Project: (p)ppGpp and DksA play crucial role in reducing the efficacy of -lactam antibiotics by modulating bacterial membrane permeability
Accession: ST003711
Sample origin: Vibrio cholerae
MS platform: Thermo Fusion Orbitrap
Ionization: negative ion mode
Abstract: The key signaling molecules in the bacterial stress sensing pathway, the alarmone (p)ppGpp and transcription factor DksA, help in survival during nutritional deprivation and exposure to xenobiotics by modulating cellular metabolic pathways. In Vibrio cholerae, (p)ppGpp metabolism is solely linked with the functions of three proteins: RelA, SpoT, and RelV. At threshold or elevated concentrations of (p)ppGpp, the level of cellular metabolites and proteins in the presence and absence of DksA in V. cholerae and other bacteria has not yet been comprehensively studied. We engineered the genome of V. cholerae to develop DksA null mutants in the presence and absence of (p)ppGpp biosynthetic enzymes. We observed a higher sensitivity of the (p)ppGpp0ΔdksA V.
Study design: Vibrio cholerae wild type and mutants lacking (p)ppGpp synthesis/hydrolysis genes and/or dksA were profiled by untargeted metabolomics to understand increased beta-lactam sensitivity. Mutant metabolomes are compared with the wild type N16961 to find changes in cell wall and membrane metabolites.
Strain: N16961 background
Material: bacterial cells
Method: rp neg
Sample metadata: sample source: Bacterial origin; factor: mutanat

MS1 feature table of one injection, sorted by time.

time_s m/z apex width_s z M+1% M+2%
590 599.033 2.0e4 32 - - -
590 575.015 1.9e4 62 - - -
590 675.026 1.9e4 37 - - -
590 617.024 1.9e4 43 - - -
590 667.021 1.8e4 32 - - -
590 672.992 1.8e4 32 - - -
590 625.029 1.8e4 41 - - -
590 613.012 1.8e4 77 - - -
590 751.020 1.7e4 34 - - -
590 591.027 1.7e4 29 - - -
590 603.025 1.7e4 29 - - -
590 515.031 1.6e4 18 - - -
590 640.986 1.5e4 29 - - -
590 727.039 1.5e4 23 - - -
590 679.001 1.4e4 32 - - -
590 649.030 1.4e4 34 - - -
590 623.033 1.3e4 14 - - -
590 892.455 1.3e4 18 - - -
592 617.004 3.4e4 45 - - -
592 687.007 3.0e4 41 - - -
592 249.153 3.0e4 11 - - -
592 663.026 2.8e4 36 - - -
592 434.987 2.8e4 37 - - -
592 422.987 2.5e4 32 - - -
592 681.017 2.5e4 41 - - -
592 697.048 2.5e4 30 - - -
592 192.929 2.5e4 346 - - -
592 719.014 2.3e4 36 - - -
592 519.007 2.3e4 41 - - -
592 595.002 2.1e4 53 - - -
592 699.007 1.9e4 37 - - -
592 643.020 1.9e4 45 - - -
592 591.008 1.9e4 43 - - -
592 582.983 1.7e4 34 - - -
592 576.992 1.7e4 32 - - -
592 571.038 1.7e4 16 - - -
592 556.986 1.6e4 34 - - -
592 623.014 1.5e4 34 - - -
592 570.983 1.5e4 27 - - -
592 682.996 1.5e4 30 - - -
592 547.037 1.5e4 11 - - -
592 693.017 1.4e4 45 - - -
593 531.007 3.1e4 37 - - -
593 466.994 2.9e4 39 - - -
593 507.007 2.9e4 34 - - -
593 378.981 2.7e4 11 - - -
593 611.014 2.3e4 43 - - -
593 524.998 2.3e4 64 - - -
593 607.020 2.3e4 37 - - -
593 488.979 2.0e4 36 - - -
593 661.011 1.8e4 43 - - -
593 565.028 1.7e4 29 - - -
593 646.996 1.3e4 25 - - -
595 551.013 3.2e4 36 - - -
595 552.992 2.9e4 37 - - -
595 543.007 2.7e4 41 - - -
595 589.010 2.5e4 37 - - -
595 472.984 2.4e4 36 - - -
595 548.999 2.4e4 77 - - -
595 571.019 2.3e4 36 - - -
595 560.998 2.0e4 48 - - -
595 574.995 2.0e4 32 - - -
595 667.001 2.0e4 39 - - -
595 544.986 1.9e4 37 - - -
595 516.993 1.8e4 86 - - -
595 595.022 1.7e4 75 - - -
595 542.989 1.6e4 39 - - -
595 448.984 1.6e4 25 - - -
595 731.014 1.5e4 34 - - -
595 603.045 1.5e4 21 - - -
595 633.016 1.5e4 34 - - -
595 452.978 1.4e4 21 - - -
595 524.980 1.4e4 12 - - -
595 653.042 1.4e4 20 - - -
595 643.002 1.2e4 39 - - -
595 615.026 1.1e4 16 - - -
597 504.991 2.9e4 36 - - -
597 569.004 2.7e4 37 - - -
597 563.014 2.5e4 43 - - -
597 492.991 2.1e4 45 - - -
597 583.019 2.0e4 37 - - -
597 586.994 1.8e4 29 - - -
597 498.983 1.2e4 16 - - -
597 440.978 1.1e4 20 - - -
599 557.005 2.2e4 53 - - -
599 174.002 2.0e4 45 - - -
601 581.005 2.1e4 80 - - -
601 621.016 1.6e4 25 - - -
602 536.998 2.0e4 41 - - -
602 601.010 1.8e4 36 - - -
602 578.988 1.3e4 28 - - -
602 554.988 1.3e4 25 - - -
602 447.144 1.1e4 20 - - -
604 625.011 1.5e4 52 - - -
604 194.924 1.1e4 39 - - -
604 789.480 9.6e3 36 - - -
606 422.232 2.6e4 9 - - -
606 428.978 2.0e4 9 - - -
606 607.001 1.9e4 37 - - -
606 484.985 1.8e4 34 - - -
606 522.982 1.6e4 20 - - -
606 702.509 1.5e4 32 - - -
606 114.990 1.1e4 46 - - -
606 306.999 1.1e4 37 - - -
606 461.159 9.6e3 23 - - -
606 691.001 9.4e3 12 - - -
608 619.001 1.6e4 34 - - -
608 718.541 1.5e4 30 - - -
608 657.017 1.5e4 45 - - -
608 689.024 1.4e4 16 - - -
608 663.008 1.4e4 25 - - -
608 675.008 1.1e4 28 - - -
608 873.490 1.1e4 34 - - -
608 923.451 1.0e4 12 - - -
608 840.455 1.0e4 21 - - -
608 624.991 9.6e3 18 - - -
608 604.985 9.4e3 20 - - -
608 302.987 9.4e3 53 - - -
608 703.039 8.4e3 20 - - -
609 855.462 3.4e4 34 1 40 -
609 813.490 2.9e4 52 - - -
609 772.467 2.5e4 30 1 69 -
609 777.504 2.3e4 21 1 43 -
609 918.471 2.1e4 27 1 46 -
609 799.486 1.9e4 23 - - -
609 775.551 1.6e4 52 - - -
609 598.996 1.5e4 59 - - -
609 700.492 1.3e4 28 - - -
609 754.465 1.2e4 21 - - -
609 279.007 1.1e4 36 - - -
609 683.013 1.1e4 16 - - -
609 783.026 1.1e4 18 - - -
609 711.007 9.5e3 20 - - -
611 632.430 2.9e4 20 1 39 -
611 377.273 2.3e4 57 - - -
611 307.138 1.6e4 12 - - -
611 639.007 1.6e4 32 - - -
611 566.988 1.5e4 29 - - -
611 677.005 1.0e4 9 - - -
611 636.991 9.8e3 20 - - -
611 218.989 9.7e3 27 - - -
611 829.447 8.5e3 30 - - -
613 191.946 9.0e3 36 - - -
615 249.153 2.5e4 7 - - -
615 164.927 8.6e3 32 - - -
615 656.998 8.5e3 25 - - -
617 139.076 1.3e4 68 - - -
618 323.107 3.1e4 5 - - -
618 980.664 2.4e4 7 - - -
624 297.089 1.7e4 12 - - -
624 90.028 5.2e3 16 - - -
625 355.112 2.4e4 11 - - -
625 501.116 2.0e4 11 - - -
625 427.111 1.4e4 9 - - -
625 617.295 1.3e4 7 - - -
625 986.654 1.2e4 9 - - -
625 91.013 9.1e3 27 - - -
625 131.071 7.6e3 87 - - -
625 449.023 7.2e3 20 - - -
625 405.268 6.7e3 11 - - -
625 411.134 6.4e3 7 - - -
625 173.082 6.3e3 12 - - -
627 321.153 1.5e4 21 - - -
627 357.109 8.7e3 7 - - -
627 417.017 8.7e3 101 - - -
627 382.995 6.7e3 20 - - -
627 314.988 6.2e3 18 - - -
629 676.493 3.5e4 36 1 40 -
629 814.494 1.3e4 41 - - -
629 743.488 1.1e4 36 - - -
629 327.164 8.1e3 7 - - -
629 549.245 7.3e3 9 - - -
629 892.455 7.3e3 16 - - -
629 826.473 7.0e3 11 - - -
629 274.996 6.1e3 14 - - -
629 881.478 6.0e3 18 - - -
629 397.011 5.8e3 12 - - -
631 483.273 3.1e4 68 1 31 -
631 511.304 3.1e4 11 - - -
631 761.459 2.9e4 50 1 44 -
631 705.472 9.9e3 53 - - -
631 317.023 7.1e3 14 - - -
631 406.995 6.1e3 11 - - -
631 581.004 5.9e3 16 - - -
633 313.238 2.8e4 7 - - -
633 455.242 2.3e4 12 - - -
633 295.228 1.3e4 11 - - -
633 90.993 1.0e4 37 - - -
633 221.004 6.6e3 43 - - -
633 399.009 6.1e3 41 - - -
633 157.050 5.5e3 25 - - -
633 487.001 5.2e3 21 - - -
634 692.459 3.3e4 62 - - -
634 702.472 2.7e4 12 1 43 -
634 691.501 2.2e4 35 - - -
634 749.524 2.0e4 60 - - -
634 785.459 1.4e4 36 - - -
634 515.014 8.1e3 37 - - -
634 171.066 7.3e3 57 - - -
634 563.032 6.5e3 16 - - -
634 144.066 6.0e3 12 - - -
634 429.017 5.5e3 18 - - -
636 619.435 2.1e4 30 1 35 -
636 501.036 9.7e3 18 - - -
636 731.487 8.5e3 32 - - -
636 211.000 8.2e3 99 - - -
636 238.995 7.9e3 30 - - -
636 513.018 7.6e3 20 - - -
636 269.006 7.0e3 85 - - -
636 145.087 6.9e3 67 - - -
636 804.465 6.7e3 14 - - -
636 319.039 6.6e3 20 - - -
636 420.992 6.5e3 27 - - -
636 481.030 6.4e3 18 - - -
638 509.289 2.2e4 53 - - -
638 617.419 1.1e4 30 - - -
638 712.493 9.4e3 30 - - -
638 431.032 5.9e3 16 - - -
640 279.164 3.4e4 11 - - -
641 337.275 2.6e4 5 - - -
641 312.635 2.0e4 16 - - -
641 309.713 1.9e4 18 - - -
641 515.131 1.2e4 14 - - -
641 470.198 1.0e4 9 - - -
641 283.264 6.6e3 7 - - -
643 396.146 3.2e4 14 - - -
643 645.327 2.4e4 9 1 41 -
643 369.127 2.3e4 14 - - -
643 623.345 1.2e4 7 - - -
643 153.868 1.0e4 7 - - -
643 371.124 8.3e3 12 - - -
645 183.012 2.3e4 14 - - -
645 77.917 1.3e4 9 - - -
645 441.127 1.3e4 12 - - -
645 425.149 8.9e3 9 - - -
645 431.558 6.7e3 9 - - -
647 311.105 3.4e4 14 - - -
647 91.014 1.1e4 43 - - -
647 310.848 8.6e3 7 - - -
649 249.150 3.4e4 5 - - -
649 299.260 2.6e4 9 - - -
649 785.515 1.1e4 30 - - -
649 321.210 9.8e3 9 - - -
649 674.477 9.5e3 16 - - -
649 327.164 8.0e3 11 - - -
650 974.654 1.9e4 11 1 47 -
650 998.653 1.1e4 11 1 65 -
650 648.461 8.4e3 18 - - -
650 287.033 7.1e3 39 - - -
650 159.066 7.1e3 39 - - -
650 127.015 7.1e3 14 - - -
650 335.169 6.3e3 18 - - -
652 218.988 1.0e4 16 - - -
652 484.276 7.4e3 9 - - -
652 615.008 7.2e3 20 - - -
652 822.452 6.9e3 12 - - -
652 416.999 6.4e3 62 - - -
652 595.022 5.6e3 25 - - -
652 255.006 5.5e3 9 - - -
652 344.997 5.3e3 25 - - -
652 521.005 5.2e3 14 - - -
652 229.108 5.1e3 16 - - -
654 332.998 1.3e4 21 - - -
654 383.015 9.5e3 43 3 67 -
654 481.012 7.6e3 80 - - -
654 651.026 7.0e3 12 - - -
654 99.009 5.7e3 11 - - -
654 550.995 5.4e3 25 - - -
654 426.982 5.3e3 27 - - -
654 613.012 5.0e3 14 - - -
654 396.991 4.9e3 19 - - -
654 400.985 4.9e3 21 - - -
654 469.010 4.7e3 12 - - -
654 90.028 4.5e3 16 - - -
654 559.002 4.1e3 23 - - -
656 341.270 1.2e4 12 - - -
656 401.006 1.0e4 101 - - -
656 256.986 9.5e3 103 - - -
656 749.473 8.9e3 14 - - -
656 597.018 7.7e3 78 - - -
656 371.015 7.4e3 18 - - -
656 90.995 6.2e3 12 - - -
656 285.017 5.3e3 23 - - -
656 146.987 5.0e3 11 - - -
656 589.030 4.8e3 20 - - -
657 725.472 2.0e4 23 - - -
657 309.244 1.2e4 7 - - -
657 389.210 1.1e4 44 - - -
657 202.994 9.2e3 92 - - -
657 529.011 5.9e3 11 - - -
657 291.200 5.7e3 9 - - -
657 431.015 5.6e3 12 - - -
657 72.993 5.5e3 16 - - -
657 92.008 5.2e3 16 - - -
657 617.005 5.1e3 20 - - -
657 584.997 4.9e3 11 - - -
657 143.035 4.6e3 27 - - -
657 257.002 4.5e3 18 - - -
659 598.517 8.9e3 28 - - -
659 333.018 8.8e3 98 - - -
659 289.008 8.0e3 64 - - -
659 513.018 7.7e3 57 - - -
659 432.992 6.5e3 12 - - -
659 381.019 5.7e3 16 - - -
659 723.499 5.5e3 21 - - -
659 482.989 5.4e3 9 - - -
659 183.007 4.9e3 27 - - -
661 321.221 2.2e4 7 - - -
661 428.998 5.4e3 23 - - -
661 744.546 5.2e3 21 - - -
661 356.979 4.8e3 18 - - -
663 361.167 1.9e4 9 - - -
663 529.305 1.6e4 7 - - -
663 323.629 1.2e4 20 - - -
665 325.254 2.1e4 7 - - -
665 218.988 7.8e3 11 - - -
665 90.994 5.9e3 16 - - -
665 762.403 5.3e3 25 - - -
665 127.015 5.1e3 7 - - -
666 326.751 1.2e4 20 - - -
666 81.421 7.6e3 9 - - -
666 394.995 6.1e3 20 - - -
666 341.179 5.6e3 16 - - -
668 325.257 2.5e4 7 - - -
668 325.130 2.1e4 12 - - -
668 700.492 1.8e4 27 1 51 -
668 798.452 1.7e4 27 - - -
668 325.123 1.4e4 11 - - -
668 90.995 5.9e3 20 - - -
668 88.004 5.6e3 28 - - -
668 316.987 5.1e3 18 - - -
668 410.236 4.9e3 9 - - -
670 323.634 2.1e4 11 - - -
670 325.240 2.1e4 14 - - -
670 326.745 2.0e4 11 - - -
670 728.449 1.2e4 55 - - -
670 383.143 1.0e4 11 - - -
670 502.995 6.9e3 41 - - -
670 153.868 6.7e3 7 - - -
670 785.515 6.6e3 16 - - -
672 325.111 2.4e4 23 1 18 -
672 461.159 2.1e4 16 - - -
672 328.192 1.9e4 18 - - -
672 325.259 1.5e4 12 - - -
672 410.162 1.1e4 14 - - -
672 152.997 9.2e3 78 - - -
672 505.332 8.0e3 18 - - -
672 439.165 7.3e3 9 - - -
673 678.472 1.4e4 7 - - -
673 685.482 9.2e3 85 - - -
673 387.114 6.7e3 9 - - -
673 455.142 6.6e3 12 - - -
673 475.021 5.5e3 28 - - -
673 583.002 5.4e3 30 - - -
673 230.989 4.7e3 16 - - -
675 146.966 2.7e4 20 - - -
675 531.026 7.3e3 46 - - -
675 103.003 6.5e3 75 - - -
675 873.490 6.5e3 12 - - -
677 435.211 2.3e4 7 - - -
677 673.483 1.5e4 23 - - -
677 759.499 1.4e4 14 - - -
677 218.988 1.1e4 9 - - -
677 367.020 8.6e3 87 - - -
677 501.036 8.5e3 62 - - -
677 567.007 7.7e3 39 - - -
677 800.457 7.5e3 14 - - -
677 388.986 7.0e3 37 - - -
677 314.988 6.9e3 41 - - -
677 148.919 6.9e3 37 - - -
677 415.021 6.8e3 71 - - -
677 242.986 6.6e3 71 - - -
677 454.994 5.8e3 16 - - -
677 255.006 5.5e3 16 - - -
677 756.555 5.4e3 12 - - -
679 782.496 2.7e4 16 1 39 -
679 173.926 1.9e4 76 - - -
679 665.441 1.8e4 20 1 38 -
679 305.023 1.6e4 71 - - -
679 585.329 1.2e4 11 - - -
679 319.039 9.1e3 44 - - -
679 465.018 8.9e3 43 - - -
679 814.494 8.7e3 14 - - -
679 761.459 8.6e3 12 - - -
679 822.452 8.5e3 12 - - -
679 743.487 8.4e3 36 - - -
679 599.014 7.7e3 55 - - -
679 205.029 7.1e3 44 - - -
679 497.005 6.7e3 59 - - -
679 629.024 6.3e3 12 - - -
679 287.013 6.2e3 85 - - -
679 246.981 5.9e3 43 - - -
679 285.001 5.9e3 14 - - -
679 266.990 5.3e3 18 - - -
680 676.457 2.8e4 11 1 39 -
680 702.509 2.1e4 41 1 50 -
680 777.596 1.9e4 73 1 54 -
680 307.195 1.7e4 9 - - -
680 223.020 1.7e4 119 - - -
680 659.466 1.5e4 57 - - -
